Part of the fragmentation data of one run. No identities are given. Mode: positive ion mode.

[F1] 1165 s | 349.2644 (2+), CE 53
[452.3612,17] [349.2644,26] [343.3063,44] [340.7605,25] [340.2594,63] [277.2285,28] [276.7281,69] [227.1753,31] [213.1777,25] [210.1492,44] [182.1540,22] [100.1122,100] [83.0855,21] [55.0545,34]

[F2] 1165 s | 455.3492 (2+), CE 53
[455.3494,98] [437.3372,13] [436.3356,66] [337.2313,23] [327.2834,20] [227.1948,13] [226.1912,16] [211.1523,44] [210.1683,49] [210.1488,52] [209.1648,49] [101.1155,31] [100.1122,100] [83.0856,21]

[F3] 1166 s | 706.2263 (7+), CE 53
[3361.7842,11] [2227.4343,10] [811.2396,16] [791.2343,13] [788.8299,10] [788.6284,11] [788.4296,15] [788.2237,18] [713.9479,18] [706.2270,100] [704.3676,11] [703.7958,14] [703.6583,11] [639.3477,10]

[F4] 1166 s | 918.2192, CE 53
[909.9235,82] [907.4864,77] [899.3112,100] [899.1458,81] [890.3722,91] [877.7816,77] [794.4029,88] [613.8135,58] [588.9796,54] [469.0413,58]

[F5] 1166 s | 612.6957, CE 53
[602.3461,67] [594.7820,95] [572.9182,66] [571.9146,100] [570.9142,66] [546.3068,58] [546.1049,72] [509.7863,75] [484.1181,76] [424.6694,47] [416.8528,43]

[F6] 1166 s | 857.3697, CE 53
[855.6562,83] [854.3547,100] [793.1425,81]

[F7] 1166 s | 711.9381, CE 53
[711.9323,48] [709.5147,100] [688.5046,52] [684.9800,49] [668.5866,45] [655.6385,42] [496.4352,33] [435.6961,37]

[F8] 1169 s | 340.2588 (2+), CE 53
[452.3592,21] [344.3094,19] [343.3064,39] [340.2592,52] [331.7552,17] [277.2292,54] [276.7278,59] [227.1752,31] [213.1780,26] [210.1490,53] [209.1647,23] [182.1540,32] [100.1122,100] [83.0856,21]

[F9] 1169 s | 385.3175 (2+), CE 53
[681.5157,11] [680.5125,46] [679.5109,100] [343.3061,12] [340.7612,24] [340.2595,62] [227.1748,12] [210.1490,49] [209.1647,30] [182.1543,11] [111.0444,11] [100.1122,63] [92.0597,15] [55.0544,30]

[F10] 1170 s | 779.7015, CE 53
[777.9756,65] [771.5238,49] [765.8471,52] [753.4879,44] [753.0349,53] [727.0681,48] [726.9532,72] [726.7338,94] [726.6190,100] [726.5048,57] [707.0577,48] [682.6341,66] [682.3770,82] [679.3773,50]

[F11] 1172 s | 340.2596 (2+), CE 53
[452.3589,26] [343.3063,48] [340.2593,88] [331.2544,22] [277.2292,28] [276.7277,81] [227.1752,36] [213.1779,27] [210.1490,56] [209.1649,25] [182.1539,28] [111.0441,13] [100.1122,100] [83.0856,21]

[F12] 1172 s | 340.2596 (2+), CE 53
[452.3593,21] [343.3066,43] [340.2592,79] [331.2539,18] [277.2292,29] [276.7277,76] [227.1753,34] [213.1779,28] [210.1490,57] [209.1648,24] [182.1539,34] [111.0442,15] [100.1122,100] [83.0855,19]

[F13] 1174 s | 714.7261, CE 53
[682.6391,68] [682.3869,98] [654.5615,54] [654.4576,100] [654.2595,69] [654.1598,81] [654.0565,50] [653.9602,60] [653.8624,64] [546.3081,68]

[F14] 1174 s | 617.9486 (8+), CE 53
[788.4274,36] [707.2183,55] [707.0522,46] [690.2208,62] [690.0768,34] [689.9344,100] [676.2023,37] [676.0372,52] [675.8688,36] [657.1870,71] [657.0189,43] [600.4014,47] [599.4023,42] [569.2573,62]

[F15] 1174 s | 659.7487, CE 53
[654.5599,39] [654.4619,44] [654.3619,58] [654.2590,74] [654.1541,100] [654.0570,54] [653.9601,58] [653.8578,100] [638.9253,50] [602.3501,93] [593.3541,41] [546.5090,98] [546.3096,59]

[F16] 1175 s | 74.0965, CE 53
[74.0965,100]

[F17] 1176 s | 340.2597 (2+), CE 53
[452.3590,23] [343.3064,44] [340.2593,79] [331.2543,19] [277.2292,35] [276.7278,79] [227.1754,30] [213.1780,24] [210.1490,53] [209.1649,22] [182.1540,31] [111.0442,14] [100.1123,100] [83.0856,20]

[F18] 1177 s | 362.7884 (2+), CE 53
[680.5107,36] [679.5131,100] [340.7599,45] [340.2601,91] [326.8792,80] [303.8629,52] [299.8302,61] [276.8153,52] [276.7283,36] [210.1492,57] [187.8828,58] [100.1122,78] [62.9292,52] [55.0544,44]

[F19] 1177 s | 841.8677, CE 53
[838.0845,36] [835.0221,28] [827.3585,60] [822.4407,26] [813.9960,33] [803.0277,34] [794.3980,100] [786.0604,25] [778.0168,27] [764.0610,26] [756.0350,31] [750.3865,24] [646.9878,48] [591.2794,25]

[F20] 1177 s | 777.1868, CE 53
[769.0126,100] [753.7725,69] [631.3401,85] [518.3441,65] [517.2960,66] [491.7149,59]

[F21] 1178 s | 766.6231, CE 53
[764.0842,100] [762.5349,69] [757.0141,76] [756.7053,68] [755.4972,52] [755.3196,86] [752.7688,69] [751.0776,63] [744.6794,60] [719.0427,62] [705.3356,57] [695.8408,67] [677.6727,55] [488.2712,48]

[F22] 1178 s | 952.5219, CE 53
[950.0880,84] [946.0612,96] [944.8215,71] [906.6813,78] [882.0553,100] [676.5512,88] [623.8481,63]

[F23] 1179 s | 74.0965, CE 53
[74.0965,100]

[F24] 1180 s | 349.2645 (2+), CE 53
[452.3600,29] [349.2653,32] [343.3059,54] [340.7603,23] [340.2596,77] [277.2299,23] [276.7279,83] [227.1753,36] [213.1773,32] [210.1490,62] [209.1652,24] [182.1538,33] [100.1123,100] [55.0545,40]

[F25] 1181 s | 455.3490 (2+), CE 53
[455.3495,96] [436.3365,62] [337.2311,20] [327.2833,18] [227.1947,16] [226.1914,15] [211.1524,47] [210.1685,45] [210.1489,51] [209.1649,50] [111.0442,13] [101.1155,31] [100.1123,100] [83.0856,17]

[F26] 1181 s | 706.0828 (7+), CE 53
[3483.5789,8] [886.3676,11] [788.8278,16] [788.6266,13] [788.4247,16] [788.2258,20] [788.0289,14] [774.6245,10] [774.4222,14] [774.0189,13] [706.0852,100] [703.9320,11] [703.6564,15] [687.3727,9]

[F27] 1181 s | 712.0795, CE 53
[708.7924,99] [707.7880,75] [706.3561,100] [701.8658,94] [700.1526,69]

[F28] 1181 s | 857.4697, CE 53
[857.4616,59] [855.9561,65] [842.3497,50] [831.4472,84] [831.1858,50] [829.6921,57] [817.4352,55] [817.0690,100] [815.7170,44] [682.8885,47] [578.2816,43] [512.8494,40]

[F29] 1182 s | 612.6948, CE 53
[571.9138,60] [546.5079,41] [546.3091,100] [546.1072,39] [533.1241,23] [510.5343,24]

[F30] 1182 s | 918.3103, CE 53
[910.8166,47] [906.1459,59] [878.1503,45] [803.2321,42] [794.4084,100] [769.7230,35] [577.7472,37] [499.8028,34]

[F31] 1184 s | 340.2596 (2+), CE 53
[452.3592,20] [344.3098,20] [343.3064,41] [340.2594,58] [331.7558,16] [277.2294,53] [276.7277,57] [227.1753,30] [213.1779,19] [210.1490,54] [209.1649,21] [182.1541,29] [100.1122,100] [83.0856,19]

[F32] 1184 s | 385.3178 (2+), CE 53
[681.5162,9] [680.5142,40] [679.5103,100] [343.3062,17] [341.2617,9] [340.7615,28] [340.2595,69] [210.1490,55] [209.1650,30] [182.1536,10] [111.0441,12] [100.1123,52] [83.0856,11] [55.0545,22]

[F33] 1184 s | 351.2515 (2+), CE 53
[351.2502,100] [343.3076,7] [342.7456,6] [342.2449,24] [340.7603,11] [287.7187,11] [277.2286,7] [227.1750,7] [210.1492,15] [209.1651,7] [182.1548,7] [100.1123,30] [92.0605,10] [55.0544,12]

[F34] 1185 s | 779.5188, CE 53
[775.4241,30] [772.5455,32] [761.4150,58] [747.9971,36] [726.8404,36] [726.6247,100] [661.4060,38] [635.7048,27] [402.2452,27]

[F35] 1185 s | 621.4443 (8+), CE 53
[4034.3333,49] [2037.1118,42] [907.0657,39] [901.7780,42] [784.4169,39] [714.3740,31] [713.8640,36] [692.5017,36] [661.3498,70] [661.1497,38] [655.9493,100] [655.7504,81] [655.5433,31] [652.5462,43]

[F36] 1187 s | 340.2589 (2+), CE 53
[452.3591,27] [343.3063,50] [340.2593,100] [331.2536,21] [277.2290,29] [276.7276,86] [227.1751,35] [213.1779,29] [210.1489,57] [209.1648,24] [182.1539,36] [100.1122,100] [83.0856,20] [55.0545,17]

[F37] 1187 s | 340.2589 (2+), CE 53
[452.3588,26] [343.3063,40] [340.2593,82] [331.2540,18] [277.2291,23] [276.7277,77] [227.1751,29] [213.1780,27] [210.1489,51] [209.1647,21] [182.1541,30] [100.1122,100] [83.0856,20] [55.0545,17]

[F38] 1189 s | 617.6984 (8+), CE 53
[788.6260,52] [764.2365,55] [707.2107,55] [707.0449,60] [706.8847,61] [690.3652,60] [690.2225,81] [690.0798,53] [689.9312,100] [689.7924,84] [676.2056,74] [676.0363,63] [657.1915,65] [569.2551,89]

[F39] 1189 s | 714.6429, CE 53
[682.8759,35] [682.6359,63] [682.3860,45] [654.2555,33] [654.1607,54] [654.0602,100] [653.9568,58] [602.6813,29] [602.3448,30] [546.5119,29] [546.1100,28]

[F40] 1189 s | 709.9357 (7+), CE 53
[831.4096,51] [830.9089,73] [810.7478,69] [810.5807,42] [810.4128,31] [807.5757,30] [789.2351,32] [707.6462,50] [707.5067,32] [707.2229,56] [656.3505,47] [655.9519,100] [655.7425,66] [655.5490,43]

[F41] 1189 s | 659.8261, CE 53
[654.5599,39] [654.2548,36] [654.1596,100] [654.0641,76] [653.9641,61] [653.8611,35] [653.0724,46] [546.1076,46]

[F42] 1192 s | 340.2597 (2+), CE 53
[452.3600,23] [343.3067,46] [340.2595,77] [331.2542,19] [277.2293,35] [276.7278,76] [227.1752,33] [213.1782,27] [210.1490,57] [209.1649,22] [182.1541,32] [100.1123,100] [83.0856,18] [55.0545,16]

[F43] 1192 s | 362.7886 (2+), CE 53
[680.5087,41] [679.5099,100] [343.3059,38] [340.7618,58] [340.2594,87] [326.8786,51] [299.8314,40] [276.8153,50] [210.1489,77] [209.1647,50] [187.8832,56] [100.1122,95] [62.9292,57] [55.0545,58]

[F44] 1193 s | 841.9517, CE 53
[839.3463,31] [832.7433,29] [829.2431,35] [828.9421,32] [827.2495,34] [819.6345,39] [806.0190,29] [803.2403,38] [795.4120,37] [794.3958,100] [792.4268,44] [753.2600,29] [631.3430,41]

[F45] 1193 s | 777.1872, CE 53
[775.3010,96] [770.9592,80] [740.9914,91] [631.3421,88] [525.2661,100]

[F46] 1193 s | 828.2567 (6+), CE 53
[3863.7925,8] [3836.5789,9] [951.9099,7] [858.1031,8] [831.4048,7] [828.2582,100] [819.5839,7] [810.4240,12] [787.5695,6] [686.0804,7] [389.4980,5] [370.3514,5] [344.1261,5]

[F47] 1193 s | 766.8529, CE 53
[756.8396,96] [756.7118,91] [755.7701,100] [755.6176,73] [755.0779,53] [754.3891,61] [753.0180,53] [699.6875,56] [698.3961,53] [656.3411,49] [496.6276,45] [472.6372,41]

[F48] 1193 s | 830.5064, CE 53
[825.8846,53] [818.3986,48] [818.2558,100] [794.4034,60] [741.5156,43] [462.9073,44] [426.5770,38]

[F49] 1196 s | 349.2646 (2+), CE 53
[452.3594,27] [349.2650,34] [343.3066,53] [340.7603,26] [340.2592,55] [277.2299,32] [276.7283,87] [227.1759,32] [213.1779,36] [210.1487,63] [182.1539,36] [100.1122,100] [83.0857,21] [55.0545,45]

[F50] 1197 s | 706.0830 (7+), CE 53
[3740.4292,10] [1362.9641,10] [886.3661,15] [788.6290,20] [788.4283,26] [788.2262,12] [774.4192,12] [774.2179,14] [773.8158,10] [764.2337,9] [764.0745,8] [706.0848,100] [703.5135,17] [695.6559,9]

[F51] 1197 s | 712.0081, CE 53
[709.5224,100] [706.4361,73] [677.3408,79] [664.0548,79] [656.5646,68] [612.9957,69] [611.3326,91] [608.3738,73] [598.3389,89] [452.2158,61]

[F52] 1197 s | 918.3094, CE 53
[910.1119,66] [909.7056,70] [908.4978,66] [907.4868,60] [903.6984,65] [860.7671,85] [795.4246,48] [794.4034,100] [759.0465,54] [615.5195,44] [543.9689,44] [454.2301,47]

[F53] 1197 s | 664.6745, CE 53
[661.0712,42] [660.8114,52] [654.8588,74] [653.6727,100] [647.6731,44] [632.6318,50] [628.0453,47] [596.8783,41] [564.2007,45] [542.0676,40] [530.4244,37] [425.2831,40]

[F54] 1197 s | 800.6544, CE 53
[794.4053,97] [754.5201,100] [431.7828,74]

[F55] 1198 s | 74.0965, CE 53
[74.0965,100]

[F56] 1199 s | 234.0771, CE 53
[234.0762,1] [220.8944,1] [211.9022,4] [210.8988,100] [197.8785,2] [192.8874,7] [188.8866,1] [187.8829,78] [169.8719,6] [151.8611,2] [121.9663,2] [103.9553,2] [62.9292,80]

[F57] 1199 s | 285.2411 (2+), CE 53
[343.3059,16] [285.2413,100] [249.1862,21] [213.1784,22] [212.0949,35] [210.1489,7] [209.1652,9] [164.9307,10] [161.0961,16] [100.1124,55] [83.0856,9] [60.0809,7] [59.0605,15] [55.0544,16]

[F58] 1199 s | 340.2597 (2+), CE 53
[452.3594,21] [344.3099,17] [343.3065,39] [340.2593,51] [331.7556,16] [277.2294,52] [276.7277,59] [227.1753,32] [213.1780,21] [210.1491,52] [209.1648,22] [182.1541,30] [100.1122,100] [83.0856,20]

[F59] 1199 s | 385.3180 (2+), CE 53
[680.5150,47] [679.5102,100] [343.3054,15] [340.7602,30] [340.2590,68] [326.2814,13] [227.1751,13] [210.1488,54] [209.1650,30] [182.1542,13] [111.0443,11] [100.1123,52] [92.0602,13] [55.0545,32]

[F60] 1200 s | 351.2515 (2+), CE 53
[474.3420,7] [351.2499,100] [342.7477,7] [342.2458,13] [340.7626,8] [277.2294,6] [213.1779,7] [210.1496,18] [182.1542,8] [111.0441,6] [100.1123,31] [92.0606,11] [92.0546,7] [55.0545,15]

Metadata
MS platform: Thermo Q Exactive Orbitrap
This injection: run type: pooled QC; method: MS/MS positive mode; chromatography: HILIC; SeQuant ZIC-pHILIC (150 x 4.2 mm, 5 um); material: Cultured cells
Data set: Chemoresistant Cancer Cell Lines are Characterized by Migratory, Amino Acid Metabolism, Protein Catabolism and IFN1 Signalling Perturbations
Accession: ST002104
